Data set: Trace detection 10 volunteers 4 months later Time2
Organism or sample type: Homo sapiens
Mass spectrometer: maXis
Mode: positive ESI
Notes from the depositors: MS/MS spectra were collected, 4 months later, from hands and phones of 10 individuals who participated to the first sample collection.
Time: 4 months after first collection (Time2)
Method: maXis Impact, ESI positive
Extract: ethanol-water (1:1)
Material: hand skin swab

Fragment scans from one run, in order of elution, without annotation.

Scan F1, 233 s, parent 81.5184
strong (>30%): 79.0169

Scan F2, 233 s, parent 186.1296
strong (>30%): 186.1263 163.1125 139.9884 127.0955
medium (5-30%): 181.1225 176.0769 169.0704 167.1094 163.9675 117.9785

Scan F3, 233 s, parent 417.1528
strong (>30%): 417.1479 399.2050 398.1652 235.0889 191.0713 181.0511 177.0554 167.0719 147.0404 111.0940

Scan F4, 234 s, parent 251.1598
strong (>30%): 251.1620
medium (5-30%): 245.1491 230.1225 228.0786 211.0821 207.0629 201.1122 188.0767 151.1102 121.9576

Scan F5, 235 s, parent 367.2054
strong (>30%): 365.2269 365.1961 365.1373 349.2019 183.0999 111.0772
medium (5-30%): 330.1114 250.1130 130.0891 111.0436

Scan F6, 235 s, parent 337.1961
strong (>30%): 337.1995
medium (5-30%): 335.1831 315.1181 313.0286 308.1672 294.1801 291.0887 251.1055 150.0822 107.0850

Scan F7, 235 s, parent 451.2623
strong (>30%): 451.2683 449.2495
medium (5-30%): 433.2449 393.2234 279.1727 251.1591 227.1280 225.1111 153.0938 123.0766

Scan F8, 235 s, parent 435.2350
strong (>30%): 435.2386
medium (5-30%): 433.2506 433.2113 422.1036 399.1969 325.1832 303.1499 296.0982 199.1133 189.0496

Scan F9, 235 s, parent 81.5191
strong (>30%): 79.8714 79.0166

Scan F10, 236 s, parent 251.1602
strong (>30%): 251.1623
medium (5-30%): 233.1103 231.1032 230.1147 222.0980 209.0753 197.0630 164.9833 105.0667 95.0837

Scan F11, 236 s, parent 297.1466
strong (>30%): 297.1501 279.1349 237.0906
medium (5-30%): 279.2037 255.0123 251.1004 223.0711 191.1102 181.0669 107.0460

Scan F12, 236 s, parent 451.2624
strong (>30%): 451.2682 449.2462
medium (5-30%): 433.2562 431.2207 413.2182 349.2120 265.1412 251.1654 199.0684 193.1212

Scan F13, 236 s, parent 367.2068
strong (>30%): 367.2087
medium (5-30%): 365.2303 365.2220 365.1951 337.1104 329.2116 323.0800 320.1640 220.0916 211.0946

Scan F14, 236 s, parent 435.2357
strong (>30%): 435.2373
medium (5-30%): 433.2551 433.2152 423.1249 419.2817 417.2394 413.1034 377.2293 279.1486 231.0911

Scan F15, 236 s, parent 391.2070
strong (>30%): 391.2071 389.1911 373.2218 231.1234
medium (5-30%): 374.2245 217.1432 213.1115 177.0551 167.0694 157.0855

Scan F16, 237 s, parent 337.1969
strong (>30%): 337.1990
medium (5-30%): 335.1831 335.1521 167.0707
weak (<5%): 252.1598 228.0694 219.0151 171.1078 164.1458 141.0853

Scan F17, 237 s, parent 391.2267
strong (>30%): 389.1921 373.2226 355.2125 262.1149 245.1377 231.1183 217.1426 203.1273 157.0852 125.0945

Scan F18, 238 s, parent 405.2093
strong (>30%): 387.2043 245.1398 227.1282 217.1033 213.1129 187.0953 171.0982 157.0802 97.0989
medium (5-30%): 189.1095

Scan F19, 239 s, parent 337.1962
strong (>30%): 337.1997
medium (5-30%): 335.2186 335.1810 317.1226 303.1614 294.1081 242.1139 223.1314 177.0504 167.0695

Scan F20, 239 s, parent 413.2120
strong (>30%): 413.2124
medium (5-30%): 411.2336 411.1982 396.3835 294.2173 269.0929 245.1414 239.0886 183.2010 97.0613

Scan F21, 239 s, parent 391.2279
strong (>30%): 373.2207 262.1170 231.1208 203.1292 189.1129
medium (5-30%): 374.2239 355.2072 217.1416 157.0867 125.0965

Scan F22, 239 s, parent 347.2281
strong (>30%): 347.2302 293.2073
medium (5-30%): 316.2124 313.2220 283.0766 277.0317 273.9365 248.0961 201.8635 175.0376

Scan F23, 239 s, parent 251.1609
strong (>30%): 247.0158 238.1110 231.0183 219.0993 209.0683 187.1496 152.0585 130.9917 130.0912 129.0378

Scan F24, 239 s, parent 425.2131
strong (>30%): 425.2124
medium (5-30%): 423.2488 423.2398 423.1907 401.1167 386.1131 165.0905 155.1077 151.0785 123.0423

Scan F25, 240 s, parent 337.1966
strong (>30%): 337.1980
medium (5-30%): 335.1891 323.3981 299.1743 297.0404 291.1578 271.1897 270.0798 237.0496 109.0289

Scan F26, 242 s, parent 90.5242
strong (>30%): 88.0222 79.0161
medium (5-30%): 90.5238 88.5229 82.5164 79.2075 78.9756 78.6134

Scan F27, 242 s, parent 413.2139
strong (>30%): 413.2119 411.2488 411.1960 394.2365 387.1698 378.2463 377.2334 367.1680 185.1159
medium (5-30%): 389.1695

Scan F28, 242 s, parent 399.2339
strong (>30%): 399.2380
medium (5-30%): 397.2162 384.1291 375.1946 363.2597 293.2057 240.1145 228.0123 221.1349 99.0838

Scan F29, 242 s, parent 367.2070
strong (>30%): 367.2075 365.1935 321.1744 307.1023 267.1572 259.1308 239.0209 209.0809 191.1348 151.1078

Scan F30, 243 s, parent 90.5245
strong (>30%): 89.0030 88.0230 79.0170
medium (5-30%): 87.0016

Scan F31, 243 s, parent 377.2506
strong (>30%): 360.2513 359.2417 217.1436 137.0539
medium (5-30%): 375.2150 259.1648 181.0605 167.0784 151.0770 135.0892

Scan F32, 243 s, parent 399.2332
strong (>30%): 399.2332 397.2163
medium (5-30%): 397.1725 383.1976 381.2705 329.1790 317.1193 127.1279 100.0749 79.0535

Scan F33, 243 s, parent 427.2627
strong (>30%): 427.2662 425.2259
medium (5-30%): 425.2826 424.0684 391.2455 273.1862 238.0927 233.1286 209.1299 193.0852

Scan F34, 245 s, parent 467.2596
strong (>30%): 467.2601 465.2778 465.2476 251.1230
medium (5-30%): 465.2150 325.1689 213.0974 163.0767 145.0968 105.0694

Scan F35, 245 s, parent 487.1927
strong (>30%): 325.1438
medium (5-30%): 485.2285 326.1445 261.1076 219.1050 193.0880 191.0647 177.0553 133.0642 107.0469

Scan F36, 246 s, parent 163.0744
strong (>30%): 163.0717 105.0338
medium (5-30%): 160.0009 143.9866 137.0976 137.0627 132.0463 131.0488 127.0786 105.0531

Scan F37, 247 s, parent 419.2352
strong (>30%): 401.2165 245.1387 231.1246 227.1287 213.1110 167.0730
medium (5-30%): 335.1897 333.1996 228.1341 171.0996

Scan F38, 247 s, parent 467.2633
strong (>30%): 465.2833 465.2489 465.2120 465.1519 449.2668 355.1956 309.1674 308.1744 251.1222 149.0576

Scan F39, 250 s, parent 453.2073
strong (>30%): 453.2109 451.2647
medium (5-30%): 437.2764 409.2332 335.1828 291.1450 254.1453 209.0781 167.0656 161.0574

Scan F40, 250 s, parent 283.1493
strong (>30%): 283.1499 267.1393
medium (5-30%): 253.1437 218.1002 194.0876 194.0682 147.1151 126.0977 99.0779 88.8754

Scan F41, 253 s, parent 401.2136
strong (>30%): 401.2187 399.2227 291.1937 241.1017 229.1390 227.1275 217.1527 197.1353 181.1196 151.0403

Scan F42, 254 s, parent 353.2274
strong (>30%): 353.2277
medium (5-30%): 351.2127 310.0986 291.1905 269.2269 223.1312 202.0785 190.1374 149.0963 109.0684

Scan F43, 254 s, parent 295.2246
strong (>30%): 295.2243 293.1695 278.1360 277.2150 223.0123 217.1575 203.1352 136.0764 135.1147 99.0442

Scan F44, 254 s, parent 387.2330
strong (>30%): 340.1153 314.1280 227.1281 227.0607 226.1290 191.0633 171.1036 127.0807 113.0978 109.1059

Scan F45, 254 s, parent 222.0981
strong (>30%): 222.1019
medium (5-30%): 213.1059 212.0816 199.0458 183.0934 181.0566 171.0401 160.0587 149.1029 146.0584

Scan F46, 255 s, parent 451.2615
strong (>30%): 451.2648 449.2502
medium (5-30%): 449.2075 433.2882 431.2191 309.1727 291.1667 235.0932 227.1237 183.1230

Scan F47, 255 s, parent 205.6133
strong (>30%): 203.1127 195.1648 194.1054 185.0969 184.0695 176.0872 165.0684 164.0489 162.0945 87.0461

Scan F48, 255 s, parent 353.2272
strong (>30%): 353.2295
medium (5-30%): 351.2166 351.1701 341.0558 335.2260 311.2108 273.1666 180.0711 166.0639 97.0951

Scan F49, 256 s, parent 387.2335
strong (>30%): 387.2387 385.2580 385.1772 370.1927 349.0856 209.1221 204.1578 149.1255 109.0664 101.0609

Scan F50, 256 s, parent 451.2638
strong (>30%): 451.2652 449.2513 449.2144
medium (5-30%): 391.2245 333.1609 309.1708 301.1810 293.1877 291.1534 225.1725

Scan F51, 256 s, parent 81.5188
strong (>30%): 79.0156

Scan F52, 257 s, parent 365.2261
strong (>30%): 365.2285
medium (5-30%): 363.2070 363.1743 331.1609 319.0788 304.2459 294.1324 250.0830 241.0903 167.0686

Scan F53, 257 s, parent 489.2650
strong (>30%): 487.1661 473.2485 471.2570 446.1860 283.1463 266.1501 245.1347 140.1084 138.0524 137.1326

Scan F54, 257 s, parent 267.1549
strong (>30%): 267.1581
medium (5-30%): 249.1477 227.0279 225.1247 225.0262 218.0327 203.1013 195.0387 173.0948 131.0009

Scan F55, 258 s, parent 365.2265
strong (>30%): 365.2286
medium (5-30%): 363.2186 346.1430 304.1660 271.1539 249.1382 140.0683 139.0480 129.0809 97.0676

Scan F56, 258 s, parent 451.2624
strong (>30%): 451.2663 449.2848 449.2502
medium (5-30%): 441.7115 436.1992 395.2141 395.1075 352.1450 102.0678 100.0809

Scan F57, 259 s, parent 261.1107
strong (>30%): 261.1086 183.0962 175.0826 159.0833
medium (5-30%): 199.1245 180.0550 169.0600 162.0617 143.0567 91.0120

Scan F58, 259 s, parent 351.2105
strong (>30%): 351.2150 349.2343 349.1943 333.1722 326.0487 317.1690 275.2296 166.1254 147.1127 109.0643

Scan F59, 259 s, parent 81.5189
strong (>30%): 79.0177
medium (5-30%): 79.5959

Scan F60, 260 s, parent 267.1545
strong (>30%): 267.1560
medium (5-30%): 257.1076 251.1632 250.1381 249.1459 245.0649 244.1093 199.0823 152.0562 149.0525

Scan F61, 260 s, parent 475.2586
strong (>30%): 475.2603
medium (5-30%): 473.2138 459.2643 457.2379 455.2019 404.1880 381.3337 319.1497 227.1177 89.0612

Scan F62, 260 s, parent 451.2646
strong (>30%): 451.2647 449.2475
medium (5-30%): 433.1410 359.1634 334.1709 235.1026 231.1636 110.0329 95.0507 93.0664

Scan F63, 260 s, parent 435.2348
strong (>30%): 435.2359 433.2521 415.2341 245.1388 227.1313 171.0996
medium (5-30%): 397.2250 246.1409 125.0960 97.0985

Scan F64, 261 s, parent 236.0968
strong (>30%): 236.0974
medium (5-30%): 227.0585 209.0483 175.1062 171.1144 169.0599 165.0227 133.0957 109.0788 97.0995

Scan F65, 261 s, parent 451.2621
strong (>30%): 451.2641 449.2824 449.2481 245.1386 227.1259 125.0958
medium (5-30%): 433.2554 351.2216 209.0492 192.1101

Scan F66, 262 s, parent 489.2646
strong (>30%): 471.2507 301.1656 275.1246 245.1391
medium (5-30%): 473.2625 445.2234 273.2091 271.1356 227.1339 227.0217

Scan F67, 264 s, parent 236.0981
strong (>30%): 236.0980 227.0573
medium (5-30%): 231.0579 209.0529 206.0732 201.0389 192.0883 171.0976 125.0938 97.0992

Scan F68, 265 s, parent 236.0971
strong (>30%): 236.0985
medium (5-30%): 228.0546 227.1088 227.0592 171.0998 165.0183 154.0704 153.0237 132.0486 107.0844

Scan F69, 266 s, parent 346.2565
strong (>30%): 328.2474 310.2426 123.1178 107.0823 76.0374
medium (5-30%): 271.2236 259.1125 218.2003 139.1466 91.0519

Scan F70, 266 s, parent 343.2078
strong (>30%): 343.2100 325.2084 315.6750 265.2579 263.0551 236.0957 177.1215 171.1105 123.0855 97.0647

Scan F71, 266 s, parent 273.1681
strong (>30%): 263.0841 254.1151 246.1414 245.1415 244.1312 242.8735 228.1658 220.1064 195.1538 173.0110

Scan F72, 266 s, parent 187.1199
strong (>30%): 187.1228 171.0975 163.9656 155.0825 149.1183 145.0969 143.0996 131.9960 121.9675 95.0854

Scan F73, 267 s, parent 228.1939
strong (>30%): 210.1617 205.2000 204.1180 193.1573 189.1081 187.1205 147.9516 119.0845 109.0997 95.0864

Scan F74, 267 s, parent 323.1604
strong (>30%): 323.1645 321.2048
medium (5-30%): 321.1674 305.1402 246.0818 237.0683 236.2111 151.0860 145.1051 127.0764

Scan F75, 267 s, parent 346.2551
strong (>30%): 344.2168 328.2510 311.2339 283.1373 268.1963 242.0338 236.0949 187.0818 173.1199 168.0665

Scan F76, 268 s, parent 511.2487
strong (>30%): 511.2528
medium (5-30%): 509.3055 509.2650 509.2556 323.1489 267.1166 178.1293 162.0667 137.0649 91.0557

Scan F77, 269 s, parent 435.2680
strong (>30%): 435.2730
medium (5-30%): 433.2534 417.2515 415.2359 398.2391 309.1699 245.1706 245.1377 227.1268 125.0974

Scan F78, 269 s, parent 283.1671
strong (>30%): 274.1181 264.1150 231.1366 230.1241 227.0563 201.1042 200.0835 153.0912 129.0696 107.0487

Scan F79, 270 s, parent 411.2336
strong (>30%): 411.2347 409.2520 409.2173
medium (5-30%): 409.2979 393.2416 369.2092 350.0755 191.1433 155.1097 109.0291

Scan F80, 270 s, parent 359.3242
strong (>30%): 359.3270 241.2344 240.2321
medium (5-30%): 305.1458 260.1645 198.1457 177.0527 163.0793 120.1033 114.0268

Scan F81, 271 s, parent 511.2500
strong (>30%): 511.2499
medium (5-30%): 509.3131 509.2680 455.1471 402.7332 298.1635 265.1478 255.1141 226.1861 131.0488

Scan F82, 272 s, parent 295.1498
strong (>30%): 295.1515 107.0488
medium (5-30%): 277.2106 276.1216 248.9999 191.0985 133.0667 123.1163 95.0507 75.9316

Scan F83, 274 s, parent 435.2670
strong (>30%): 435.2708
medium (5-30%): 433.2555 433.1809 417.2588 416.2768 416.2321 415.2297 395.1006 248.1341 245.1442

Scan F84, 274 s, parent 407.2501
strong (>30%): 407.2441 405.2660 405.2209 405.1752 366.1050 365.0997 247.1632 139.0468
medium (5-30%): 389.1582 252.0904

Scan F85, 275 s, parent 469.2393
strong (>30%): 469.2391
medium (5-30%): 467.2530 467.2297 457.1191 451.3021 346.2097 340.7067 225.1089 211.0985 125.0963

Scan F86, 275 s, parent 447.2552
strong (>30%): 445.2677 431.2461 429.2477 411.2331 259.1564 245.1389 241.1390 240.2300 185.1220 133.0797

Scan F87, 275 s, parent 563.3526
strong (>30%): 561.3290 449.1925 267.1587
medium (5-30%): 364.3836 351.1647 297.9503 234.1554 221.1144 133.0981 99.0778

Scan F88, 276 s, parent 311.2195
strong (>30%): 302.0801 293.2136 292.1355 290.0845 277.1874 275.2014 226.0543 169.1299 163.1098 113.0598

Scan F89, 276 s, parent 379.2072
strong (>30%): 379.2086 377.1752
medium (5-30%): 349.6547 262.0844 247.1725 217.0874 213.1061 211.1350 199.1864 143.0900

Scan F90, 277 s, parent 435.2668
strong (>30%): 435.2721
medium (5-30%): 433.2471 415.2280 333.1484 318.1834 277.1313 249.1507 196.1085 167.1144 133.1141

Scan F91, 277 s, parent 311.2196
strong (>30%): 309.2039 303.1671 295.2262 293.2125 283.1571 276.2079 276.0754 275.1980 177.1339 151.1226

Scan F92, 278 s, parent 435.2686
strong (>30%): 435.2728
medium (5-30%): 433.2453 417.2016 395.1487 377.1892 369.2665 365.2852 335.1825 293.1876 121.0406

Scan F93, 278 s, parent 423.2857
strong (>30%): 423.2902 421.2763 421.2488 240.2314
medium (5-30%): 384.1552 377.1366 351.1859 331.2188 241.2312 125.0562

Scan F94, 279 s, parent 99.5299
strong (>30%): 97.0251 88.0182 82.0093 79.0022

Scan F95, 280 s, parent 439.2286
strong (>30%): 439.2297 437.2552
medium (5-30%): 437.2082 436.2243 417.6504 318.2769 251.1268 211.0976 199.0993 123.0457

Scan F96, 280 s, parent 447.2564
strong (>30%): 445.2482 430.2485 429.2475 259.1513 245.1357 241.1474 227.1288
medium (5-30%): 445.3007 171.0991 125.0950

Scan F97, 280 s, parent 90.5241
strong (>30%): 88.0210 79.0170
medium (5-30%): 90.5227 88.5229 86.6010 83.9983 81.5197 80.3291 79.5160 76.5119

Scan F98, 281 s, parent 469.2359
strong (>30%): 467.2619 466.2821 348.1823 245.1566 225.1036 172.0828 165.0650 137.1325 125.0918 93.0683

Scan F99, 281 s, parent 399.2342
strong (>30%): 399.2376 397.2093 397.1638 227.1289 174.1016 171.0973 155.1014 125.0941 107.0871 99.0383

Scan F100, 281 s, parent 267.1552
strong (>30%): 267.1568
medium (5-30%): 251.2017 249.1459 247.1129 178.0576 171.1077 170.0628 155.1467 150.0431 109.1017
